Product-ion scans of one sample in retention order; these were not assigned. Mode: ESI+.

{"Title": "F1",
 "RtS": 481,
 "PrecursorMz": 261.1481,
 "msms": [[98.975,100],[201.062,80],[159.034,58],[99.980,43],[141.007,41],[141.038,37],[244.138,32],[140.005,32],[160.035,21],[201.030,21],[158.997,15],[159.995,7],[99.987,6],[226.149,4]]}

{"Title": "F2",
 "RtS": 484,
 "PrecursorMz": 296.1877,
 "msms": [[149.023,100],[279.159,25],[205.085,22],[121.028,3]]}

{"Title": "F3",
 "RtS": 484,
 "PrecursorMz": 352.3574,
 "msms": [[352.357,100],[74.098,58],[335.287,2],[279.095,2]]}

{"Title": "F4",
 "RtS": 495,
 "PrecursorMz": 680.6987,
 "msms": [[663.452,100],[607.390,28],[551.326,19],[495.262,15],[439.202,3],[680.704,2]]}

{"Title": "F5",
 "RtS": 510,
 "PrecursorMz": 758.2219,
 "msms": [[758.220,100],[281.051,13],[503.106,12],[429.087,8],[341.015,7],[355.069,4],[415.036,4],[221.083,3],[147.065,1],[207.032,1],[326.965,1],[295.102,1],[741.191,1],[266.998,1],[755.796,1]]}

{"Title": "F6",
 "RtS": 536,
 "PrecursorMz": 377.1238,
 "msms": [[256.965,100],[377.128,66],[261.043,22],[217.054,17],[316.904,10],[149.023,9],[317.017,8],[298.891,6],[279.058,5],[235.066,4],[274.974,4],[98.976,4],[342.310,4],[160.991,3],[167.037,2],[99.093,2],[316.988,2],[279.160,2]]}

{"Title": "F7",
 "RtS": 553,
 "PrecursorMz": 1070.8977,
 "msms": [[1070.894,100],[680.618,97],[413.265,89],[663.450,4]]}

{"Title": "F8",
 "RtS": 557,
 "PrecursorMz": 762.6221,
 "msms": [[680.617,100],[184.073,30],[702.602,5],[343.258,2]]}

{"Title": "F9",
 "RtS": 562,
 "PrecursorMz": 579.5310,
 "msms": [[301.142,100],[579.532,40]]}

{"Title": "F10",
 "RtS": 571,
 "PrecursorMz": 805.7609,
 "msms": [[414.271,100],[415.270,69],[413.265,55],[355.069,28],[743.455,13],[805.770,13],[745.498,11],[745.472,11],[745.525,11],[371.110,9],[372.106,9],[614.908,9],[501.684,8],[371.095,8],[787.658,8],[745.625,8],[745.782,7],[356.062,7]]}

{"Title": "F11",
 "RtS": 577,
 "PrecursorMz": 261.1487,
 "msms": [[98.975,100],[160.034,65],[141.003,53],[160.007,34],[99.978,33],[159.035,33],[201.065,28],[201.027,20],[158.994,19],[220.101,17],[173.129,15],[140.000,14],[201.091,12],[159.071,11],[88.115,11],[242.975,9],[159.997,7],[141.037,3]]}

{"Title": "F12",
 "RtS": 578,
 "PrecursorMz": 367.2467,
 "msms": [[88.113,100],[89.116,37],[322.310,3]]}

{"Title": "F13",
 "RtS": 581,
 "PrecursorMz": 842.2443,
 "msms": [[842.244,100],[371.100,40],[355.069,39],[429.087,17],[281.049,16],[372.100,15],[445.118,13],[356.070,13],[341.019,11],[357.067,9],[223.062,8],[297.079,7],[430.094,7],[373.102,6],[446.121,6],[266.997,6],[431.078,5],[738.430,4]]}

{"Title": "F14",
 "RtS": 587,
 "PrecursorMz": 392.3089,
 "msms": [[149.023,100],[150.026,51],[167.034,14],[280.162,9],[168.037,7],[279.159,5],[71.087,3],[113.132,3],[262.152,3],[57.072,2]]}

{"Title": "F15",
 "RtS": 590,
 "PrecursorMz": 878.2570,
 "msms": [[878.253,100],[355.068,48],[371.101,48],[445.116,24],[429.088,21],[281.049,18],[341.017,16],[297.081,8],[223.062,7],[266.998,7],[503.103,7],[207.032,3],[519.135,3],[818.483,2],[415.036,2],[221.080,2],[818.162,1],[818.560,1]]}

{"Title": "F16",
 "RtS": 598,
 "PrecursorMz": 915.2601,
 "msms": [[915.263,100],[371.102,42],[355.070,38],[445.121,20],[429.087,19],[281.051,14],[341.018,11],[297.083,5],[503.107,5],[223.064,4],[266.999,4],[855.353,2],[415.040,2],[813.405,1],[519.145,1],[207.032,1],[221.083,1]]}

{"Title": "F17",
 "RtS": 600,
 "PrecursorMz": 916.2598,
 "msms": [[916.265,100],[371.101,25],[355.070,23],[429.087,11],[821.477,10],[281.052,10],[356.073,9],[445.118,9],[372.100,9],[881.554,7],[839.485,6],[341.013,5],[851.522,5],[223.063,5],[357.078,4],[430.081,4],[266.995,3],[446.119,3]]}

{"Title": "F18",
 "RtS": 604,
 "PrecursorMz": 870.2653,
 "msms": [[870.269,100],[565.807,37],[613.891,18],[566.810,3],[564.802,3],[614.896,2],[612.880,2],[581.832,2],[597.869,2],[597.839,1]]}

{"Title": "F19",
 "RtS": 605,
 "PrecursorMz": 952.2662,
 "msms": [[952.270,100],[371.099,40],[355.070,34],[445.121,22],[429.089,20],[281.049,15],[341.015,9],[503.110,8],[845.548,6],[267.001,5],[223.060,5],[892.364,4],[415.039,3],[863.552,3],[297.088,3],[519.141,3],[621.303,3],[621.277,3]]}

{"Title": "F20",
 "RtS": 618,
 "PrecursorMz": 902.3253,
 "msms": [[902.323,100],[597.863,50],[613.891,28],[598.866,5],[596.855,4],[614.895,2],[612.885,2]]}

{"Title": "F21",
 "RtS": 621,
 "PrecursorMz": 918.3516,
 "msms": [[918.351,100],[613.891,77],[614.899,22],[612.886,22],[915.423,3],[611.925,3],[615.895,2]]}

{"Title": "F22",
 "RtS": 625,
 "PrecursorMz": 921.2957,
 "msms": [[921.304,100],[615.899,18],[616.901,17],[614.896,12],[613.893,4],[918.356,1],[632.853,1],[633.860,1],[612.884,1],[617.904,1],[611.880,1]]}

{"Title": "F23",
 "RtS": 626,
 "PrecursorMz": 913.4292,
 "msms": [[609.866,100],[608.861,89],[610.873,87],[611.879,61],[612.885,39],[613.890,18],[607.853,10],[614.895,3],[910.407,2]]}

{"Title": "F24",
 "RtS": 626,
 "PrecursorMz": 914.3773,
 "msms": [[610.873,100],[609.866,92],[611.879,83],[612.884,53],[613.890,24],[608.860,12],[614.891,3],[911.411,3]]}

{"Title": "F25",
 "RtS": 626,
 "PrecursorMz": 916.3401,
 "msms": [[916.337,100],[611.878,63],[612.884,60],[613.890,37],[610.872,14],[614.894,6],[913.414,2]]}

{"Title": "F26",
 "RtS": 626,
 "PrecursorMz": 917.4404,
 "msms": [[612.884,100],[613.890,77],[611.880,25],[614.896,18],[914.415,4],[610.879,3]]}

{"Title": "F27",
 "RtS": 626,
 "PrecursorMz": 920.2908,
 "msms": [[615.898,100],[614.895,90],[613.892,40],[616.900,6],[612.885,3]]}

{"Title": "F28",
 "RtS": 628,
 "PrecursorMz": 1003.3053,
 "msms": [[921.292,100],[918.289,19],[102.130,4],[959.264,4],[613.898,3]]}

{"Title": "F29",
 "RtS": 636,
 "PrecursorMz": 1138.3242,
 "msms": [[1138.319,100],[371.101,17],[355.070,15],[445.122,9],[429.088,8],[372.102,4],[281.051,4],[356.071,4],[341.017,4],[446.119,3],[430.090,2],[266.998,2],[519.138,2],[373.096,2],[503.104,2],[357.069,1],[342.016,1],[297.076,1]]}

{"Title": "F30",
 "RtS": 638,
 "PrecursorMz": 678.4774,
 "msms": [[678.476,100],[580.536,19],[661.447,15],[291.231,4],[643.646,3],[643.359,3],[133.083,2],[661.683,2],[335.250,1],[676.316,1],[301.151,1],[535.339,1],[247.196,1],[177.105,1],[89.060,1],[87.048,1]]}

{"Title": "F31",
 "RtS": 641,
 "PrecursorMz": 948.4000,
 "msms": [[948.390,100],[643.935,14],[644.942,13],[612.884,7],[611.876,5],[645.944,5],[613.887,3],[642.932,1],[613.924,1],[610.880,1],[610.854,1]]}

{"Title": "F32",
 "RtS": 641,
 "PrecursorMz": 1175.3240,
 "msms": [[1175.327,100],[371.102,13],[355.066,11],[429.088,10],[445.124,10],[281.049,6],[341.025,4],[372.107,4],[430.094,4],[297.078,4],[356.068,3],[503.111,3],[447.125,3],[504.110,2],[373.091,2],[446.124,2],[267.005,2],[519.135,2]]}

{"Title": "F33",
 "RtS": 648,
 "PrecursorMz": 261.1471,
 "msms": [[98.975,100],[242.973,40],[201.069,39],[99.977,29],[244.096,26],[160.033,24],[141.003,18],[220.099,16],[219.082,16],[160.003,16],[158.998,16],[140.006,14],[159.031,13],[140.992,13],[202.048,10],[226.146,10],[156.976,9],[152.107,9]]}

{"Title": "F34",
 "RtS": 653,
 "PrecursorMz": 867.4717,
 "msms": [[579.534,100],[580.538,91],[253.253,3]]}

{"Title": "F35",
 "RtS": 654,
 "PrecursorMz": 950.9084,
 "msms": [[950.906,100],[102.128,15],[579.523,4],[580.552,1],[102.095,1],[581.529,1],[581.549,1],[579.546,1],[804.778,1],[786.731,1],[101.108,1],[60.088,1],[101.073,1],[890.743,1],[891.005,1]]}

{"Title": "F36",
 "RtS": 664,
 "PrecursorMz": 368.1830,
 "msms": [[88.113,100],[89.116,46],[90.119,7],[323.316,4],[102.130,2],[351.240,2],[199.961,2]]}

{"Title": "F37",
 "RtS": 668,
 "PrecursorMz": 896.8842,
 "msms": [[609.571,100],[608.568,96],[580.536,41],[581.540,39],[607.561,21],[579.532,12]]}

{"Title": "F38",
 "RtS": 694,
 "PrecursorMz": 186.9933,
 "msms": [[104.992,100],[186.994,63],[169.965,43],[127.954,30],[145.967,15],[113.974,12],[169.085,6],[54.939,5],[88.023,5],[168.982,4],[85.945,4],[145.098,4],[169.129,3],[115.056,3],[145.093,3],[113.951,3],[95.087,3],[128.962,2]]}

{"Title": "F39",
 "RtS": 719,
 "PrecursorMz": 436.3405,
 "msms": [[436.342,100],[377.127,47],[391.285,41],[149.023,37],[261.044,13],[217.055,9],[419.321,8],[279.160,7],[401.334,5],[113.060,5],[167.036,5],[88.113,5],[261.151,4],[235.065,4],[395.137,3],[419.246,3],[302.147,2],[375.972,2]]}

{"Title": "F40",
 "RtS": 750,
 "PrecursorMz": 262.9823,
 "msms": [[262.981,100],[132.137,34],[104.993,30],[143.055,16],[203.069,10],[203.117,9],[180.976,9],[244.935,8],[162.008,7],[86.098,7],[203.027,7],[143.019,7],[101.008,6],[82.998,6],[101.950,5],[203.102,5],[228.130,5],[143.036,5]]}

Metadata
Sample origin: Homo sapiens
Run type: standard
Material: lipid standards
Method: reversed-phase LC-MS positive mode QTOF
Title: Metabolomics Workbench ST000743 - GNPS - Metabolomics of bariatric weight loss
